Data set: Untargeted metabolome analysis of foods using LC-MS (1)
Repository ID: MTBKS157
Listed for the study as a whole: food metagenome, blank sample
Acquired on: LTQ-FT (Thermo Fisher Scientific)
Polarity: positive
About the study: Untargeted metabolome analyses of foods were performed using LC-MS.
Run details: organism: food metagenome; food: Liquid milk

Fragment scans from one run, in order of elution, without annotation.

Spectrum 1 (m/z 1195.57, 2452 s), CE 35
1037.349: 4, 1055.053: 5, 1071.258: 47, 1081.949: 5, 1098.254: 100, 1119.810: 7, 1130.563: 7, 1143.890: 7, 1146.798: 91, 1147.804: 5

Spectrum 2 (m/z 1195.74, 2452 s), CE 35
1054.958: 4, 1071.341: 42, 1081.958: 9, 1098.370: 100, 1119.822: 11, 1130.465: 6, 1146.806: 97

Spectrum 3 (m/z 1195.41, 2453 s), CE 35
1054.901: 8, 1071.188: 46, 1080.952: 4, 1081.830: 9, 1098.201: 100, 1100.683: 9, 1103.431: 4, 1119.720: 9, 1146.864: 100

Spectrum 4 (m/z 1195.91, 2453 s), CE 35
1071.526: 46, 1082.149: 6, 1098.379: 100, 1119.899: 13, 1146.899: 75

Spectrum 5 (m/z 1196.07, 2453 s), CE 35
1055.149: 5, 1071.484: 39, 1082.020: 5, 1098.503: 100, 1119.975: 10, 1130.720: 6, 1147.021: 77

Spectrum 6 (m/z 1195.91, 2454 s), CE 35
1055.385: 6, 1071.404: 54, 1082.130: 6, 1098.377: 100, 1099.303: 4, 1119.782: 8, 1130.651: 5, 1146.896: 92

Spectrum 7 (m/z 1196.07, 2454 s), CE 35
1037.596: 5, 1071.545: 48, 1082.074: 12, 1098.450: 98, 1119.926: 12, 1146.988: 100

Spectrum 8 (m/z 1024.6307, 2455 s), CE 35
889.526: 12, 912.443: 11, 915.736: 12, 918.597: 14, 927.593: 24, 935.495: 11, 938.624: 19, 941.966: 21, 945.955: 17, 960.040: 31, 966.282: 16, 968.446: 13, 969.239: 11, 970.906: 10, 983.112: 100, 995.934: 16, 1007.644: 28, 1008.648: 11, 1009.458: 14, 1011.524: 14

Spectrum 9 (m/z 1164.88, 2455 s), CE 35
953.558: 4, 985.757: 5, 1034.631: 5, 1077.966: 6, 1105.926: 21, 1108.282: 8, 1109.869: 6, 1113.360: 5, 1117.068: 13, 1126.628: 4, 1127.340: 11, 1127.969: 4, 1129.027: 8, 1130.173: 8, 1131.903: 16, 1134.153: 14, 1134.894: 7, 1141.194: 4, 1144.191: 9, 1145.266: 28, 1146.355: 6, 1148.477: 100, 1150.541: 6, 1151.926: 15

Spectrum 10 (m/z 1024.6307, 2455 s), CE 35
915.830: 12, 916.962: 28, 918.355: 33, 932.058: 13, 941.762: 55, 946.771: 24, 959.851: 23, 968.948: 46, 969.596: 28, 983.151: 100, 983.924: 22, 985.051: 27, 986.941: 15, 987.948: 12, 995.942: 14, 998.288: 12, 1007.498: 11, 1008.360: 85, 1010.683: 30

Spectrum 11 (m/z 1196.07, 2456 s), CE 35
1055.218: 6, 1071.487: 54, 1082.098: 8, 1098.532: 100, 1119.908: 15, 1130.418: 4, 1146.987: 90

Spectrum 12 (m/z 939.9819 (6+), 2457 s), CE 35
925.484: 8, 926.645: 5, 988.203: 5, 990.963: 5, 1048.405: 6, 1060.742: 11, 1064.506: 15, 1068.127: 100, 1899.615: 4, 1961.284: 18, 1984.856: 15, 1992.659: 6, 1998.373: 4

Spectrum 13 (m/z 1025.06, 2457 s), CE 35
889.469: 12, 904.617: 19, 918.576: 19, 941.388: 19, 946.137: 11, 956.986: 13, 968.830: 20, 969.444: 11, 983.250: 100, 984.173: 14, 995.896: 17, 1005.145: 17, 1007.734: 25, 1008.381: 21

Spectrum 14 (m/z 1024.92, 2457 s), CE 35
889.182: 20, 904.312: 36, 927.344: 22, 938.142: 30, 957.149: 36, 966.324: 14, 983.162: 100, 996.250: 18, 1000.415: 15, 1005.294: 23, 1008.454: 54

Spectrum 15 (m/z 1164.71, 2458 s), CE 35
904.234: 7, 953.254: 9, 1013.804: 7, 1024.001: 8, 1041.799: 12, 1069.344: 7, 1098.751: 7, 1100.678: 7, 1103.388: 15, 1105.684: 11, 1115.795: 7, 1127.374: 15, 1131.777: 15, 1134.388: 20, 1140.708: 12, 1142.838: 13, 1145.117: 33, 1145.763: 20, 1148.364: 100, 1152.155: 23

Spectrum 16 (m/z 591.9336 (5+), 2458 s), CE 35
376.416: 17, 412.046: 18, 425.986: 23, 511.404: 9, 523.168: 22, 527.647: 26, 670.914: 7, 671.644: 7, 672.732: 8, 673.422: 13, 687.108: 11, 693.345: 12, 697.114: 44, 697.780: 17, 701.333: 11, 703.071: 100, 703.723: 48, 705.498: 9, 707.990: 25, 729.617: 9, 730.405: 9, 733.581: 7, 736.180: 34, 768.107: 8, 774.645: 17, 817.701: 7, 850.593: 11, 857.099: 9, 860.266: 9, 894.997: 25, 908.871: 10, 980.906: 21, 981.927: 8, 1030.552: 8, 1860.933: 9, 1989.996: 21

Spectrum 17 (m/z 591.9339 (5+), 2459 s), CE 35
361.332: 10, 376.486: 15, 425.985: 23, 511.574: 8, 523.276: 16, 527.425: 9, 528.111: 11, 606.306: 8, 668.581: 13, 670.890: 8, 673.044: 11, 686.901: 9, 693.768: 10, 697.207: 45, 701.360: 12, 703.209: 100, 705.827: 7, 707.885: 21, 729.822: 10, 730.797: 7, 736.176: 20, 736.806: 10, 767.270: 9, 774.401: 9, 775.420: 8, 857.178: 12, 860.353: 8, 894.999: 25, 980.854: 11, 981.924: 17, 1853.478: 8, 1966.617: 18, 1973.578: 8, 1980.768: 37, 1988.187: 11, 1989.743: 17

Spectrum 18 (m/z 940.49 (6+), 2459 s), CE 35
923.105: 9, 988.383: 6, 1048.282: 8, 1061.086: 6, 1064.650: 5, 1068.153: 100, 1069.220: 4, 1927.485: 4, 1939.264: 5, 1945.755: 7

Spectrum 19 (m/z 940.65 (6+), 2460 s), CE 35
925.407: 4, 988.162: 6, 1048.465: 9, 1061.053: 5, 1064.594: 16, 1068.231: 100, 1787.203: 11, 1907.325: 5, 1985.618: 4

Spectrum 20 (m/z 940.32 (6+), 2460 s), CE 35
874.390: 6, 906.817: 8, 909.256: 6, 912.185: 5, 923.017: 9, 999.935: 5, 1015.663: 5, 1021.508: 6, 1024.938: 6, 1028.561: 4, 1044.762: 7, 1048.351: 12, 1060.874: 7, 1064.471: 37, 1068.117: 100, 1068.993: 5, 1078.580: 5, 1085.365: 6, 1160.201: 4, 1237.241: 6, 1846.146: 13, 1849.987: 9, 1895.995: 11, 1903.943: 6, 1919.366: 15, 1920.107: 11, 1934.587: 4, 1966.883: 9, 1973.630: 7, 1980.159: 8, 1982.611: 5, 1991.789: 24, 1993.627: 73, 1994.330: 7

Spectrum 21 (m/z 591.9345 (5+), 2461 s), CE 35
376.304: 14, 411.946: 12, 425.932: 32, 523.088: 28, 527.658: 28, 581.968: 12, 606.444: 12, 668.812: 15, 673.022: 35, 686.799: 13, 697.175: 47, 703.063: 100, 703.710: 69, 705.982: 15, 708.060: 38, 729.902: 29, 736.150: 27, 752.591: 13, 895.105: 55, 916.680: 13, 965.259: 14, 981.007: 23, 981.810: 13, 1867.868: 58, 1890.700: 26, 1919.160: 25, 1949.900: 12, 1962.375: 48, 1965.869: 23, 1971.769: 15, 1975.353: 29, 1976.513: 35, 1980.990: 16, 1989.060: 42, 1993.188: 36, 1996.876: 17

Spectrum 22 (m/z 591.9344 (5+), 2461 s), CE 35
376.315: 6, 411.915: 6, 425.884: 11, 523.192: 12, 527.555: 13, 668.750: 13, 670.883: 6, 673.428: 11, 687.137: 8, 696.926: 26, 697.731: 9, 703.244: 100, 704.019: 16, 704.625: 8, 705.881: 6, 708.043: 14, 729.725: 12, 736.130: 20, 736.813: 8, 752.684: 6, 767.247: 6, 768.680: 7, 774.383: 8, 818.154: 6, 860.764: 6, 895.077: 28, 965.222: 6, 980.625: 7, 981.309: 9, 1030.388: 6, 1937.291: 12, 1963.825: 8, 1972.898: 14, 1974.749: 17, 1981.448: 9, 1990.649: 6

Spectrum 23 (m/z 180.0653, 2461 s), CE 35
104.959: 100, 133.888: 6, 151.669: 12, 162.001: 63

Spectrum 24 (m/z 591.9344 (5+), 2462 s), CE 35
376.313: 17, 412.058: 11, 425.972: 23, 523.254: 24, 527.595: 22, 669.082: 8, 687.111: 15, 697.178: 55, 701.500: 9, 702.831: 44, 703.451: 100, 705.678: 12, 708.084: 21, 729.572: 12, 730.200: 22, 736.255: 23, 774.688: 13, 850.434: 8, 857.418: 10, 894.797: 17, 895.610: 14, 908.826: 9, 980.717: 13, 981.539: 18, 1030.015: 8, 1846.792: 9, 1876.579: 9, 1934.954: 12, 1950.224: 11, 1957.249: 13, 1965.508: 10, 1975.849: 12, 1988.169: 12, 1989.287: 29, 1993.397: 23, 1999.771: 25

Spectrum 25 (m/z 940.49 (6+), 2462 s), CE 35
913.101: 6, 921.168: 4, 925.586: 5, 988.252: 6, 1020.008: 4, 1048.430: 4, 1064.613: 7, 1068.196: 98, 1127.778: 4, 1898.586: 20, 1908.818: 4, 1931.573: 5, 1948.239: 4, 1959.915: 6, 1985.768: 17, 1988.857: 4, 1990.601: 28, 1991.682: 6, 1995.400: 100

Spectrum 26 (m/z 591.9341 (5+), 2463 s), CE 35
251.062: 7, 376.449: 16, 441.343: 7, 511.455: 9, 523.190: 17, 527.670: 21, 643.893: 9, 668.674: 13, 673.127: 17, 677.618: 9, 687.297: 13, 697.066: 56, 697.850: 13, 701.211: 13, 702.825: 52, 703.458: 100, 707.910: 27, 729.904: 27, 736.243: 37, 752.663: 8, 774.489: 10, 857.359: 9, 894.824: 24, 895.434: 15, 908.788: 13, 965.739: 14, 981.074: 18, 1029.854: 9, 1881.027: 8, 1906.293: 10, 1935.362: 13, 1942.526: 32, 1955.559: 39, 1986.600: 11, 1994.374: 8, 1995.637: 23

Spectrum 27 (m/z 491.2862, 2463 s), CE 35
210.962: 20, 261.107: 14, 264.177: 5, 281.201: 51, 360.238: 7, 374.264: 44, 378.217: 100, 392.328: 9, 445.324: 10, 473.264: 6

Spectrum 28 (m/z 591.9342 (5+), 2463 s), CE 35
361.250: 9, 376.377: 13, 412.092: 9, 425.889: 23, 511.475: 7, 523.223: 16, 527.619: 15, 660.211: 6, 668.989: 11, 671.067: 9, 673.253: 22, 697.099: 31, 697.713: 15, 699.155: 7, 703.228: 100, 704.090: 14, 706.138: 11, 707.947: 22, 730.316: 17, 736.192: 39, 768.391: 8, 774.656: 10, 895.046: 28, 908.649: 8, 980.949: 18, 1860.376: 27, 1942.096: 8, 1955.270: 9, 1957.931: 24, 1959.249: 7, 1967.616: 19, 1979.297: 27, 1980.826: 13, 1986.678: 22, 1989.696: 6, 1997.165: 20

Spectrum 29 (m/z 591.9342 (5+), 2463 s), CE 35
376.322: 5, 412.010: 9, 425.987: 16, 523.138: 12, 527.695: 12, 606.443: 5, 644.079: 7, 660.693: 5, 673.217: 12, 687.037: 9, 693.473: 6, 697.025: 33, 701.378: 6, 703.204: 100, 705.941: 8, 708.057: 16, 729.476: 5, 730.263: 5, 735.766: 12, 736.474: 8, 752.625: 5, 774.523: 8, 850.593: 5, 857.035: 10, 895.015: 27, 908.867: 7, 916.575: 5, 965.559: 8, 980.870: 19, 981.940: 7, 1907.795: 5, 1918.829: 33, 1962.665: 5, 1991.099: 44, 1993.247: 12, 1994.083: 7

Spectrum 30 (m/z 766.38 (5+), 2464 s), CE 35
706.802: 10, 710.369: 10, 743.059: 42, 749.981: 7, 752.546: 36, 803.004: 15, 852.428: 6, 855.678: 28, 856.568: 4, 883.343: 7, 887.154: 8, 887.781: 100, 895.938: 5, 928.142: 8, 928.800: 11, 1904.577: 9, 1922.786: 11, 1953.401: 12, 1958.990: 9, 1976.902: 10, 1985.669: 8, 1999.416: 11

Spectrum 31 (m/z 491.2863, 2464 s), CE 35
211.056: 22, 261.108: 15, 264.082: 4, 281.150: 55, 360.149: 6, 374.124: 41, 378.228: 100, 392.331: 11, 445.386: 7, 473.293: 11

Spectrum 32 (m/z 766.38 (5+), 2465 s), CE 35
706.558: 8, 710.264: 5, 737.442: 7, 739.418: 5, 742.938: 41, 749.836: 8, 750.607: 5, 752.612: 41, 803.194: 8, 855.657: 23, 883.619: 6, 887.732: 100, 928.534: 25, 1986.947: 6, 1990.977: 8

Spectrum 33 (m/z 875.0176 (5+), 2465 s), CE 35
692.270: 8, 746.642: 17, 795.660: 18, 804.926: 17, 848.860: 15, 849.974: 22, 851.969: 23, 855.623: 100, 864.099: 14, 912.963: 14, 913.594: 9, 945.713: 17, 994.534: 22, 1003.817: 24, 1004.427: 8, 1019.818: 9, 1022.228: 46, 1036.649: 13, 1037.716: 20, 1040.069: 9, 1061.073: 73, 1118.980: 12, 1149.821: 22, 1185.094: 12, 1192.788: 8, 1274.480: 8, 1895.048: 9, 1961.891: 11, 1966.874: 9, 1967.742: 8, 1972.318: 10, 1979.572: 18, 1981.809: 8, 1983.537: 9, 1985.867: 10, 1998.905: 12

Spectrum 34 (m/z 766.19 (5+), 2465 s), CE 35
706.865: 6, 710.228: 6, 742.973: 31, 749.973: 7, 752.551: 28, 803.027: 11, 855.707: 19, 883.137: 9, 887.793: 100, 928.304: 16, 1897.422: 6, 1965.520: 9, 1978.159: 20, 1991.169: 6

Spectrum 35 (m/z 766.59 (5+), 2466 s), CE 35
677.721: 4, 706.832: 11, 710.412: 9, 733.989: 5, 737.413: 6, 743.145: 52, 750.099: 11, 752.642: 52, 753.763: 4, 803.003: 24, 803.736: 5, 855.795: 24, 883.348: 14, 887.773: 100, 888.901: 5, 903.015: 5, 928.527: 21, 1854.348: 5, 1889.625: 5, 1914.769: 5, 1932.356: 6, 1951.137: 7, 1956.021: 4, 1962.311: 4, 1963.302: 4, 1968.004: 7, 1975.356: 5, 1986.804: 17

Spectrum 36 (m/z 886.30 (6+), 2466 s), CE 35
824.903: 4, 852.485: 5, 854.106: 4, 858.724: 6, 863.329: 13, 866.317: 19, 867.119: 8, 871.335: 10, 923.332: 12, 984.854: 4, 996.276: 10, 999.685: 8, 1003.277: 100, 1004.118: 6, 1004.824: 5, 1021.667: 4, 1212.135: 7, 1935.846: 8, 1947.915: 5, 1950.767: 7, 1960.304: 6, 1967.485: 6, 1988.182: 6, 1991.530: 6, 1992.297: 38, 1995.853: 6, 1997.933: 14

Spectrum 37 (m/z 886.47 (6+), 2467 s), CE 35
871.401: 5, 923.360: 7, 996.287: 5, 999.805: 5, 1003.455: 100, 1827.953: 6

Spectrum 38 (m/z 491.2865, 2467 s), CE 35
183.059: 5, 210.980: 16, 261.121: 14, 281.181: 54, 360.139: 7, 374.161: 43, 378.287: 100, 392.208: 8, 445.337: 8, 473.284: 12

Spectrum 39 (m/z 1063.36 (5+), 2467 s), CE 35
930.371: 4, 1003.452: 6, 1045.469: 5, 1153.698: 5, 1221.129: 4, 1229.259: 6, 1254.056: 100, 1287.460: 4, 1961.117: 9, 1991.766: 6, 1993.493: 8, 1997.631: 5

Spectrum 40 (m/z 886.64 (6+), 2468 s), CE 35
871.499: 6, 983.743: 6, 999.906: 5, 1003.441: 100, 1972.345: 5
